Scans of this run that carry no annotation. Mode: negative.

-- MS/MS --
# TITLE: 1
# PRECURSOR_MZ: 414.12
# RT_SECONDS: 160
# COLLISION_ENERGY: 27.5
mz	relative abundance
190.04	5
282.14	5
294.03	1
334.09	2
337.38	3
338.07	35
339.08	1
341.07	15
342.07	2
353.17	8
354.38	6
355.13	100
356.03	2
369.19	1
370.00	1
396.23	13
397.14	29
398.12	3

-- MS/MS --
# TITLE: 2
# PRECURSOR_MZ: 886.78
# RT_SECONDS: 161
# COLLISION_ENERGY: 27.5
mz	relative abundance
773.87	8
774.61	16
775.54	7
776.83	10
826.06	10
841.04	9
846.48	11
855.54	100
856.55	23
859.74	10
863.19	8
864.44	23
865.22	5
868.37	55
869.23	55
870.08	7
877.40	21
878.22	6

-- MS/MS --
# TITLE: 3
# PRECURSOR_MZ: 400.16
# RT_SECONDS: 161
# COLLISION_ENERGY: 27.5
mz	relative abundance
146.09	1
150.04	1
189.97	10
191.10	1
192.13	42
206.93	16
354.96	2
356.13	2
357.19	1
381.26	2
382.10	19
383.11	100
383.98	1

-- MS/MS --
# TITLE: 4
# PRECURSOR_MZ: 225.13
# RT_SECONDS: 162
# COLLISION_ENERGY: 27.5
mz	relative abundance
80.93	16
83.04	100
84.10	5
107.92	3
125.05	5
135.02	3
136.72	3
143.04	18
148.03	3
180.04	3
181.00	8
182.04	3
192.12	18
194.13	3
198.25	3
207.04	53
207.83	6
209.06	3

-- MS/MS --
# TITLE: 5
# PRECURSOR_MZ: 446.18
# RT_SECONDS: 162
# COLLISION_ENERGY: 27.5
mz	relative abundance
334.13	7
335.15	2
364.18	14
366.09	100
367.23	17
428.16	2
429.08	5

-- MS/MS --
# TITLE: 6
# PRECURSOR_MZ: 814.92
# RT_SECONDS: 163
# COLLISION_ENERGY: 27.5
mz	relative abundance
282.06	3
294.16	4
338.06	36
355.16	12
383.17	13
396.11	1
398.96	2
400.22	99
412.60	1
414.05	100
769.63	2
776.02	1
784.12	1
802.51	1

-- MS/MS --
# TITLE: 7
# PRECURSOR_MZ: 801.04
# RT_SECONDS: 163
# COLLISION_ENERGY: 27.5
mz	relative abundance
383.19	10
400.23	100

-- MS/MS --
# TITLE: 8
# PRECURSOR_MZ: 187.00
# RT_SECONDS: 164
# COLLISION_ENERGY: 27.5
mz	relative abundance
79.84	26
80.89	27
107.06	46
107.97	2
124.99	1
142.94	1
169.07	1
186.92	100

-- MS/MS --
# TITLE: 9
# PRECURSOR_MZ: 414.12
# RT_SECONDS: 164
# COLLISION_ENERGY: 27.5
mz	relative abundance
282.20	3
337.31	2
338.17	35
355.12	100
396.13	7
397.20	4

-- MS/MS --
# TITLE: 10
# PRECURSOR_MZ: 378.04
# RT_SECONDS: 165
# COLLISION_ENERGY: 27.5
mz	relative abundance
334.14	100
335.14	6
361.06	79
362.06	5

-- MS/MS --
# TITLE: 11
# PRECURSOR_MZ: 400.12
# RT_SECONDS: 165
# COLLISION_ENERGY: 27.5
mz	relative abundance
143.99	1
146.02	2
149.97	2
190.10	20
192.01	100
207.04	41
383.19	81

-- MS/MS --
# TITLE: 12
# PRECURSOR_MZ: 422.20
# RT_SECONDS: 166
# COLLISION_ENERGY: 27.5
mz	relative abundance
287.13	2
378.04	6
405.07	100
406.19	13

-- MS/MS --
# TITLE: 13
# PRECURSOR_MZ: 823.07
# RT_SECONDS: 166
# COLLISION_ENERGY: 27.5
mz	relative abundance
383.14	5
400.16	64
405.14	25
422.12	79
740.30	1
778.09	2
779.11	1
789.20	24
791.72	1
804.49	5
806.16	100
807.13	1
813.23	5

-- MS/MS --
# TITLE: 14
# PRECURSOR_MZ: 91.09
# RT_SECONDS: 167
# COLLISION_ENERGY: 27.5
mz	relative abundance
59.01	5
70.98	7
88.92	5
90.93	100

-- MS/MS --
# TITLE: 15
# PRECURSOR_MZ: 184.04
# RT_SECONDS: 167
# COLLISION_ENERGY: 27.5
mz	relative abundance
57.09	6
68.91	5
72.82	5
88.97	38
91.98	6
100.95	14
108.96	23
121.04	5
125.00	11
135.02	5
138.96	92
140.10	21
141.06	21
152.99	10
154.91	8
165.06	100
165.92	11
167.00	12

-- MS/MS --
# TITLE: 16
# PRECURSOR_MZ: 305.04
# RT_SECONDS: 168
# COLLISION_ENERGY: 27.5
mz	relative abundance
164.95	5
179.89	11
216.16	1
217.98	9
226.97	3
233.06	2
261.01	100
262.15	13
287.15	3
288.10	1

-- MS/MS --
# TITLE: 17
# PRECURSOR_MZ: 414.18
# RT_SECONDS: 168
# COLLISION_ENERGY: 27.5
mz	relative abundance
282.22	3
325.33	3
326.28	2
336.17	3
337.29	10
338.10	36
339.23	5
341.21	5
351.32	2
352.38	2
353.34	2
355.02	100
356.09	10
369.25	16
370.19	6
395.17	2
396.34	10
397.19	9

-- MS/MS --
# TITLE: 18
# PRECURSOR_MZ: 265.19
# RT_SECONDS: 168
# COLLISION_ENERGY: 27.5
mz	relative abundance
159.91	16
160.95	8
172.04	13
173.07	7
178.04	18
179.02	15
189.02	9
191.07	13
192.97	100
194.07	28
206.04	10
223.07	68
223.98	9
231.04	12
237.01	61
237.97	8
250.09	28
265.05	6

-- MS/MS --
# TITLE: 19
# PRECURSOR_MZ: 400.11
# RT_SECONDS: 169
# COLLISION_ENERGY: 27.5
mz	relative abundance
144.12	1
146.08	2
150.09	1
189.96	14
192.08	75
206.98	35
217.18	2
239.01	1
355.04	2
356.24	2
357.20	1
382.41	6
383.06	100

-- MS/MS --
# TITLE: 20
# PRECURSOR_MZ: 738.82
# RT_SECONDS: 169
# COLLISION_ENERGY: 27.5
mz	relative abundance
515.31	2
614.92	2
615.66	3
637.19	7
646.00	8
646.95	2
665.46	3
666.35	6
674.48	2
699.08	25
699.94	5
708.25	100
710.30	11
711.36	4
717.08	13
720.81	46
721.47	48
729.91	30

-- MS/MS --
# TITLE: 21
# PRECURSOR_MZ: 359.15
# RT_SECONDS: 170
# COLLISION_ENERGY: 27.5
mz	relative abundance
146.13	1
151.02	11
190.05	25
206.93	96
208.22	1
278.07	1
314.11	1
315.21	1
340.01	2
342.13	100
343.04	3

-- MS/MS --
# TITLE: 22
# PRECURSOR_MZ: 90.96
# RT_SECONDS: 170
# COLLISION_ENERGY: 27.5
mz	relative abundance
59.10	5
70.95	6
88.88	5
91.00	100

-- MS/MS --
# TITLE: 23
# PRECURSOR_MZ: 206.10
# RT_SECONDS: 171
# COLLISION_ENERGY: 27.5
mz	relative abundance
161.35	8
162.11	100
166.90	1
198.09	1

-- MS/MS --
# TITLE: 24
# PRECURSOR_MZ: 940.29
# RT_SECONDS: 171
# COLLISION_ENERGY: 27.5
mz	relative abundance
680.43	4
747.84	8
748.48	8
882.76	3
886.90	3
908.65	100
909.56	39
910.26	4
917.45	16
918.24	7
919.09	5
920.81	5
921.89	57
922.70	21
923.50	3
930.05	8
930.69	26
931.53	3

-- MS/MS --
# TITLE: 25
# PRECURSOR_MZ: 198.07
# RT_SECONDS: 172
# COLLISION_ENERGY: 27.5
mz	relative abundance
72.01	1
181.01	100
197.98	1

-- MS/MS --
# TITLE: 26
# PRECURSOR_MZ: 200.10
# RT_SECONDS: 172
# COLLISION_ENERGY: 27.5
mz	relative abundance
72.00	2
181.31	3
182.02	28
182.95	100
184.07	2

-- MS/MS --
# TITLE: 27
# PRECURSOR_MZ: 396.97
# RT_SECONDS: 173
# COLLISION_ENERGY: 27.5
mz	relative abundance
180.97	2
198.09	100

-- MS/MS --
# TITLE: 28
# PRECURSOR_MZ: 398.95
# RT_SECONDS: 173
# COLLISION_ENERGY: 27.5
mz	relative abundance
181.09	2
198.00	100
198.96	64
199.96	30

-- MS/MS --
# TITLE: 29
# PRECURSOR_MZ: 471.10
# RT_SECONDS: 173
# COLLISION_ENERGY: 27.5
mz	relative abundance
174.06	1
223.14	2
225.11	1
392.21	3
398.16	6
410.04	5
418.17	1
436.17	7
453.18	43
454.09	100

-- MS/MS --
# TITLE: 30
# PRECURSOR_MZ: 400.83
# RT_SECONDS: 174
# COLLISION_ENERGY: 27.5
mz	relative abundance
181.07	2
184.02	1
190.03	4
191.26	1
192.08	20
193.15	2
197.99	82
199.01	80
199.99	100
200.91	83
207.02	8
326.21	1
355.98	2
382.55	7
383.24	23
384.18	4

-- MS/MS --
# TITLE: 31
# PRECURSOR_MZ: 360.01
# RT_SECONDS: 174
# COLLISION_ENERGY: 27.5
mz	relative abundance
198.05	23
240.07	2
270.00	100
282.13	2
300.09	6
311.97	52
324.14	1
341.93	4

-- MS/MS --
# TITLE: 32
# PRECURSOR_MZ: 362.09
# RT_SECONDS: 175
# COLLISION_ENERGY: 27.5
mz	relative abundance
198.02	6
199.09	10
200.02	22
241.06	1
242.09	3
270.16	22
271.05	54
272.03	100
283.12	1
284.08	3
301.08	4
302.12	5
312.16	5
313.05	34
314.04	58
326.13	1
343.11	4
344.10	5

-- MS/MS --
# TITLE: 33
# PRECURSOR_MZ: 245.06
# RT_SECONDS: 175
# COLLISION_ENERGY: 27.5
mz	relative abundance
201.19	100

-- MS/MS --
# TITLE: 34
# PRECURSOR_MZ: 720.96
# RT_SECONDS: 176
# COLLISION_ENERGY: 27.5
mz	relative abundance
239.99	1
270.05	26
282.11	1
294.11	3
312.01	11
360.03	100

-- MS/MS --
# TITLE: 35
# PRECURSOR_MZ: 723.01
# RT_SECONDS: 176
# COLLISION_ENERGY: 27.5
mz	relative abundance
240.09	1
269.97	27
271.04	9
272.13	2
294.03	2
300.18	2
301.09	1
312.03	10
313.16	3
343.11	1
360.03	100
361.02	50
362.00	7

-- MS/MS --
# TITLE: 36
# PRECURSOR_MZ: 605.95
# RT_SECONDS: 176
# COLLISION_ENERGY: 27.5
mz	relative abundance
198.00	10
270.00	20
300.03	1
312.12	6
359.99	100
360.93	1
575.01	2
589.14	1

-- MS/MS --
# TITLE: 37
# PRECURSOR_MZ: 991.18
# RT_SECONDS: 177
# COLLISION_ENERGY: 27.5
mz	relative abundance
482.27	35
483.26	8
827.89	4
837.24	14
876.78	6
877.65	4
885.45	3
886.06	4
932.37	4
958.21	3
967.16	40
967.96	14
973.27	43
974.16	20
976.22	100
977.03	36
981.92	3
982.61	3

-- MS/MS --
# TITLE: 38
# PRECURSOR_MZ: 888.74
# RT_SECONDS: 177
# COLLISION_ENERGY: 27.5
mz	relative abundance
674.31	1
737.14	49
738.07	10
745.84	2
746.62	5
767.93	2
768.73	1
777.06	18
777.92	3
786.11	53
786.98	10
835.37	3
857.74	1
870.72	100
871.53	24
872.25	1
879.30	8
880.07	3

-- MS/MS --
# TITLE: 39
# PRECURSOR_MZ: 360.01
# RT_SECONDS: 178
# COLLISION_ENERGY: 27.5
mz	relative abundance
198.00	21
240.05	1
270.02	100
281.91	2
300.02	5
312.06	38
324.06	6
341.99	7

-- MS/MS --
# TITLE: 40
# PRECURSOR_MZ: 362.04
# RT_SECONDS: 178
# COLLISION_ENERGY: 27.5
mz	relative abundance
161.05	1
198.02	7
199.07	8
199.95	27
242.03	1
269.99	17
271.08	60
272.12	100
283.10	2
284.03	3
300.82	4
302.05	6
312.91	28
314.13	44
325.08	5
326.12	8
343.05	7
344.03	9

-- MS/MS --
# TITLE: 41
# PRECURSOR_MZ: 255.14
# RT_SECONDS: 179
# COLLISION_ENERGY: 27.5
mz	relative abundance
210.90	3
211.98	30
213.16	4
240.08	100
241.14	16
255.11	10

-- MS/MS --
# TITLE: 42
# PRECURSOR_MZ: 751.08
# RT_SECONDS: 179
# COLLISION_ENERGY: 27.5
mz	relative abundance
255.13	34
375.12	100
631.09	2

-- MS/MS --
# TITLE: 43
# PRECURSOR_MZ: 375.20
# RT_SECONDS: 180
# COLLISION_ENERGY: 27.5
mz	relative abundance
241.08	3
255.07	100
256.07	3

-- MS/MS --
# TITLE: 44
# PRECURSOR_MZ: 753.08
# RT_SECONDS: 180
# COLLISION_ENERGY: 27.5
mz	relative abundance
241.15	4
255.11	36
256.12	21
375.18	79
376.16	100
377.18	2
632.21	2
737.86	2

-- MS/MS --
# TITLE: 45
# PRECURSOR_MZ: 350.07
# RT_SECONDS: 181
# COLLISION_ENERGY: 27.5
mz	relative abundance
306.05	100
332.16	2

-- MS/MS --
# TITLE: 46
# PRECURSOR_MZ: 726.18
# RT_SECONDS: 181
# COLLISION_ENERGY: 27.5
mz	relative abundance
235.08	3
251.18	7
255.10	5
263.07	8
278.34	1
279.22	3
306.12	56
349.98	100
374.21	7
375.21	13
471.15	4
593.89	2
615.94	2
693.50	1
704.74	3

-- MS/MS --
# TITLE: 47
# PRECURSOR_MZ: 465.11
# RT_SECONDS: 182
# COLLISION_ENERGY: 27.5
mz	relative abundance
147.96	1
190.11	13
191.00	5
192.00	9
193.24	1
194.09	1
270.95	11
271.95	100
273.06	9
385.10	1
420.09	2
447.08	1

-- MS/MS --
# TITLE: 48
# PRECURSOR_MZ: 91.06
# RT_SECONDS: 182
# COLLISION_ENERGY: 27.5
mz	relative abundance
59.04	5
70.96	9
88.96	4
91.06	100

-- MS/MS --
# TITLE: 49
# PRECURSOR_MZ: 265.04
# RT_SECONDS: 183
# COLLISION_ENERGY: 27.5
mz	relative abundance
152.04	5
193.95	100
195.03	9
205.96	13
207.04	2
223.02	4
224.07	1
231.09	1
237.07	3

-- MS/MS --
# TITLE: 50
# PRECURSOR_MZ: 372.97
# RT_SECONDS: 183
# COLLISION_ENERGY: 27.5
mz	relative abundance
189.93	1
238.09	3
241.08	100
243.19	38
255.03	63
257.05	4
283.06	56
285.11	41
295.22	2
327.49	2
328.14	2
329.07	3
342.15	3
343.04	3
343.98	2
354.10	4
355.18	8
356.10	4

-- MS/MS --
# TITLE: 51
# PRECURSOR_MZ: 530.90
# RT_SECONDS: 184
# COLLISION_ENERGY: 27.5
mz	relative abundance
265.11	100

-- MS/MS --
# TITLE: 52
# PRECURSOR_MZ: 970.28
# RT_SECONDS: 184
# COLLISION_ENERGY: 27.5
mz	relative abundance
349.23	6
673.50	1
728.77	1
737.14	26
738.02	5
745.91	4
746.63	4
777.16	9
778.13	1
786.13	34
786.90	6
795.34	1
916.89	2
943.28	1
944.13	1
952.20	100
953.09	37
961.01	4

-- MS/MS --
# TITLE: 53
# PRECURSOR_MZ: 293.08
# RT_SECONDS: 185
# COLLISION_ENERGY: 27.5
mz	relative abundance
249.10	100
250.04	8

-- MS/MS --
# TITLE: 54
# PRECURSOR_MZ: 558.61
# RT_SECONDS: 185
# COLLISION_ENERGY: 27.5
mz	relative abundance
249.02	2
265.09	2
291.22	1
293.04	100
428.29	7
429.22	2
513.32	2
527.25	2
539.15	3
540.13	7
541.26	4

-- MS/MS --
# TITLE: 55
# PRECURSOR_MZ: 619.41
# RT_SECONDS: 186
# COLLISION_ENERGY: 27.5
mz	relative abundance
208.07	16
211.14	12
226.14	33
284.02	10
335.21	11
340.19	20
357.13	11
409.18	19
448.34	23
449.18	10
454.28	14
505.32	27
506.22	11
575.39	100
576.37	39
600.47	11
601.26	24
602.11	12

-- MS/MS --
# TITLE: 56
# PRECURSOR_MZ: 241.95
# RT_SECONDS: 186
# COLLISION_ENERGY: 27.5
mz	relative abundance
225.09	100

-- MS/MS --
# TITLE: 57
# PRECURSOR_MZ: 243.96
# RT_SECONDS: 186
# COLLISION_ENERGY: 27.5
mz	relative abundance
226.00	7
227.07	100

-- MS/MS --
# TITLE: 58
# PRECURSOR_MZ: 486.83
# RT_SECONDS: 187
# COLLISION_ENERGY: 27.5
mz	relative abundance
225.03	4
227.03	4
241.97	100
243.08	10
243.99	56

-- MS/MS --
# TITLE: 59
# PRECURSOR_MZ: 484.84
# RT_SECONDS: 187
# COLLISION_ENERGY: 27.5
mz	relative abundance
224.96	4
242.06	100

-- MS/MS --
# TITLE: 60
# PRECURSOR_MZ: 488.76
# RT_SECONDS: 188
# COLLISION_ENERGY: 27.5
mz	relative abundance
225.05	2
225.94	2
226.87	6
228.04	1
241.95	51
243.02	51
243.95	100
245.01	43
265.10	3

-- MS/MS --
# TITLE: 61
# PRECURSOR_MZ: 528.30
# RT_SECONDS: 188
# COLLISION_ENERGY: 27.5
mz	relative abundance
244.09	2
275.16	2
300.18	8
301.22	2
302.19	1
334.14	29
335.16	6
346.05	1
358.25	3
366.11	100
367.22	15
390.13	4
453.34	1
493.23	2
496.20	2
508.89	4
510.06	3
511.02	2

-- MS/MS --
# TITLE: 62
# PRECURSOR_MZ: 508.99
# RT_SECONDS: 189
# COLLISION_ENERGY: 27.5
mz	relative abundance
225.01	18
225.98	3
226.96	14
241.98	100
243.08	23
243.93	91
244.97	7
263.08	5
265.01	16
265.93	2
428.18	1
464.20	1
474.24	1
489.47	1
490.20	1
491.10	2

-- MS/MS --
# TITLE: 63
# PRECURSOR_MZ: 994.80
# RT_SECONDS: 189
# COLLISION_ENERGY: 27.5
mz	relative abundance
796.84	5
811.97	7
818.51	10
819.22	5
833.36	6
834.40	5
848.97	5
905.86	6
950.43	10
951.19	16
958.03	17
963.37	7
964.28	8
972.79	100
973.69	29
977.50	6
979.79	23
980.69	10

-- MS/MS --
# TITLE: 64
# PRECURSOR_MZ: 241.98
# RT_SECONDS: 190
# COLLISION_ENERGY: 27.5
mz	relative abundance
71.95	1
223.05	2
224.97	100
225.98	6

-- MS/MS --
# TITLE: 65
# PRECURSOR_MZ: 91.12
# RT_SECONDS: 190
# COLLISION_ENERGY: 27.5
mz	relative abundance
59.05	5
70.89	8
88.85	4
90.96	100

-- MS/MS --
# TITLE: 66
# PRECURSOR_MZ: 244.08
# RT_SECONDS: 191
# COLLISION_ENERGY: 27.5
mz	relative abundance
181.06	1
198.99	6
200.12	3
201.12	3
202.06	1
212.97	1
216.03	1
225.14	6
226.79	100
227.93	12

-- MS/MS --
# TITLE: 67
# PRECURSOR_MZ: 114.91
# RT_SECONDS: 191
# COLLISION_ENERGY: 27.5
mz	relative abundance
70.90	2
97.12	1
115.00	100

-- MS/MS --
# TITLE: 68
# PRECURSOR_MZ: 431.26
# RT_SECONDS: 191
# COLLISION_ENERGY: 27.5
mz	relative abundance
207.05	8
221.94	7
241.19	5
243.16	5
273.20	8
274.55	4
275.26	14
305.23	10
319.16	82
320.10	11
349.12	46
350.51	17
351.17	100
352.20	22
386.25	5
388.10	4
412.23	6
413.25	11

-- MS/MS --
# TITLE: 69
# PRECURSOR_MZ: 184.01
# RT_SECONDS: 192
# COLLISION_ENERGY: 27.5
mz	relative abundance
57.07	6
69.05	5
88.99	36
92.98	7
95.01	6
97.05	5
101.08	9
109.02	33
112.96	10
124.74	7
139.05	100
140.23	20
140.92	17
147.16	5
155.16	11
165.01	87
165.99	14
167.16	6

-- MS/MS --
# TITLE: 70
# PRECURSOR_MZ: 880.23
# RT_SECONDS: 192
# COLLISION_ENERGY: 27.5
mz	relative abundance
758.35	5
763.59	6
772.18	100
773.22	18
789.00	8
789.80	10
797.65	28
798.71	11
805.10	11
806.51	8
821.28	6
835.29	7
848.56	5
861.36	7
862.07	48
863.22	14
870.63	74
871.58	12

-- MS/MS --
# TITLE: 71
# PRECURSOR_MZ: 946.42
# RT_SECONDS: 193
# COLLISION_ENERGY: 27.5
mz	relative abundance
482.35	24
483.32	4
579.72	2
701.12	1
799.24	1
833.33	3
884.38	1
898.46	5
899.62	6
902.15	3
910.58	2
914.57	7
916.50	100
917.58	48
928.33	34
929.47	18
930.36	2
935.44	3

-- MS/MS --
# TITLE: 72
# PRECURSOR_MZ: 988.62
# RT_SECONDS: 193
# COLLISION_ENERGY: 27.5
mz	relative abundance
744.03	2
757.49	1
766.03	23
766.96	14
868.00	3
868.94	4
877.05	100
878.10	20
928.71	2
930.53	1
943.43	1
944.77	3
965.37	1
966.76	1
969.89	1
972.20	1

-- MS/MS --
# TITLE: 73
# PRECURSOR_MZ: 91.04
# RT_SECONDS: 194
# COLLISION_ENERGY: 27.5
mz	relative abundance
58.98	5
70.92	7
88.96	4
90.90	100

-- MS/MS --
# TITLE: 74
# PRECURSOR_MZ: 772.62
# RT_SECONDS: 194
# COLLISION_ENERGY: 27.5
mz	relative abundance
652.73	1
661.53	100
662.31	14
727.28	1
728.45	1
741.06	2
749.43	1
750.05	1
754.57	5
757.04	1

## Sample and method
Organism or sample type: Rattus norvegicus
MS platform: Thermo Q Exactive Orbitrap
Preparation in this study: Brain hemisphere flash frozen in liquid nitrogen; reversed phase ACE Excel 2 C18-PFP column (100 x 2.1 mm, 2 um); Thermo Q Exactive Orbitrap, positive and negative modes.
Study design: Study of cerebral metabolite pools in rat brain after acute cocaine injection and after withdrawal following repeated cocaine, compared with controls.
Sample: method: negative mode, reversed phase C18-PFP; material: brain tissue; chromatography: Reversed phase; ACE Excel 2 C18-PFP (100 x 2.1mm, 2um)
Study: Cocaine administration and withdrawal
Accession: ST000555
